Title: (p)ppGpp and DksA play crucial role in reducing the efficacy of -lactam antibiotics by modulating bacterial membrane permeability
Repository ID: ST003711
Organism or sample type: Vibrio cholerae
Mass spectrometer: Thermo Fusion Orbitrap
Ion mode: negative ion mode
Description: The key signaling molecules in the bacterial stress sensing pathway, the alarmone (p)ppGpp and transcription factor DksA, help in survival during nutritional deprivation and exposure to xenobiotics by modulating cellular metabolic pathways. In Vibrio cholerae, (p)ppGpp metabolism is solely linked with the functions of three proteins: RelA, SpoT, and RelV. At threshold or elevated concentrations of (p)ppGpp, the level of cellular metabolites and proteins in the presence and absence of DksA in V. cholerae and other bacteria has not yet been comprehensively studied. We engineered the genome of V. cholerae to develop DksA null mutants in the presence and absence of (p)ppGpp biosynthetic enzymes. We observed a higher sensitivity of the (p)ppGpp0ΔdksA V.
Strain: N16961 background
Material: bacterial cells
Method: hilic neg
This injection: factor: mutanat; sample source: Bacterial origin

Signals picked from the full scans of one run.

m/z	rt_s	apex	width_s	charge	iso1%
771.0001	286	5.5e3	16	-	-
429.9497	288	5.5e4	25	-	-
603.1327	288	5.0e4	21	1	17
439.9786	288	3.2e4	23	-	-
677.0648	288	2.5e4	21	1	24
713.0416	288	2.3e4	19	-	-
507.8768	288	1.8e4	25	-	-
625.1974	288	1.6e4	16	-	-
577.8149	288	1.3e4	25	-	-
441.9760	288	1.2e4	23	-	-
160.0614	288	1.1e4	18	-	-
661.0909	288	9.9e3	16	-	-
563.8380	288	9.5e3	25	-	-
451.1350	288	9.5e3	18	-	-
424.0047	288	8.8e3	21	-	-
735.0414	288	8.3e3	18	-	-
383.0361	288	7.7e3	23	-	-
212.0904	288	7.4e3	30	-	-
360.0124	288	5.6e3	21	-	-
159.1025	288	5.3e3	9	-	-
716.0417	288	4.8e3	11	-	-
639.1091	290	4.2e4	21	1	20
431.9469	290	3.6e4	25	-	-
340.0431	290	3.5e4	25	-	-
364.0876	290	2.8e4	23	-	-
464.0230	290	2.4e4	23	-	-
350.0720	290	2.2e4	23	-	-
453.9942	290	1.6e4	21	-	-
450.0073	290	1.6e4	23	-	-
413.9758	290	1.6e4	25	-	-
489.9055	290	1.5e4	25	-	-
242.0519	290	1.3e4	28	-	-
382.0598	290	1.3e4	21	-	-
284.0918	290	1.2e4	19	-	-
415.9729	290	1.1e4	23	-	-
478.0386	290	1.0e4	19	-	-
527.9268	290	7.3e3	23	-	-
587.1583	290	6.7e3	16	-	-
882.9069	290	6.3e3	18	-	-
565.8356	290	6.2e3	21	-	-
902.8756	290	5.4e3	12	-	-
282.0397	290	5.3e3	20	-	-
438.0203	290	5.2e3	16	-	-
113.0242	292	2.2e4	28	-	-
143.0349	292	1.8e4	25	-	-
487.9084	292	1.5e4	23	-	-
392.9972	292	1.5e4	27	-	-
513.1497	292	1.4e4	12	-	-
133.0153	292	1.0e4	19	-	-
687.0934	292	9.3e3	19	-	-
159.0662	292	8.2e3	7	-	-
455.9915	292	7.8e3	19	-	-
896.8834	292	7.2e3	16	-	-
486.0235	292	6.8e3	19	-	-
492.9454	292	6.3e3	23	-	-
378.0170	292	6.3e3	19	-	-
790.9688	292	6.0e3	16	-	-
772.9973	292	5.8e3	14	-	-
623.1351	292	5.7e3	16	-	-
494.9429	292	5.4e3	14	-	-
418.3258	292	4.8e3	62	-	-
675.0857	294	5.3e4	19	1	23
749.0185	294	3.2e4	19	1	34
541.8563	294	3.0e4	25	-	-
161.0454	294	2.4e4	30	-	-
99.0086	294	2.1e4	16	-	-
194.9969	294	2.0e4	9	-	-
615.7890	294	1.9e4	25	-	-
449.9525	294	1.7e4	23	-	-
689.7215	294	1.7e4	25	-	-
824.9490	294	1.5e4	21	-	-
611.1819	294	1.5e4	19	-	-
400.1112	294	1.4e4	12	-	-
900.8788	294	1.3e4	18	-	-
525.8823	294	1.2e4	25	-	-
158.8466	294	1.1e4	43	-	-
693.7161	294	1.0e4	23	-	-
826.9459	294	9.8e3	18	-	-
433.9444	294	9.3e3	23	-	-
488.0206	294	9.2e3	21	-	-
619.7837	294	8.8e3	23	-	-
687.7241	294	8.4e3	23	-	-
527.8794	294	7.5e3	19	-	-
958.1786	294	7.5e3	14	-	-
190.9519	294	7.4e3	11	-	-
283.3493	294	7.3e3	19	-	-
659.1117	294	7.2e3	16	-	-
884.9038	294	7.1e3	18	-	-
733.0444	294	7.0e3	19	-	-
410.6243	294	6.8e3	16	-	-
972.8133	294	6.6e3	16	-	-
453.9467	294	6.6e3	21	-	-
207.0511	294	5.6e3	39	-	-
225.0617	294	5.4e3	16	-	-
763.6536	294	5.3e3	21	-	-
381.0649	295	2.7e4	23	-	-
338.1095	295	2.1e4	9	-	-
715.0388	295	1.9e4	19	-	-
898.8814	295	1.6e4	21	-	-
617.7863	295	1.3e4	28	-	-
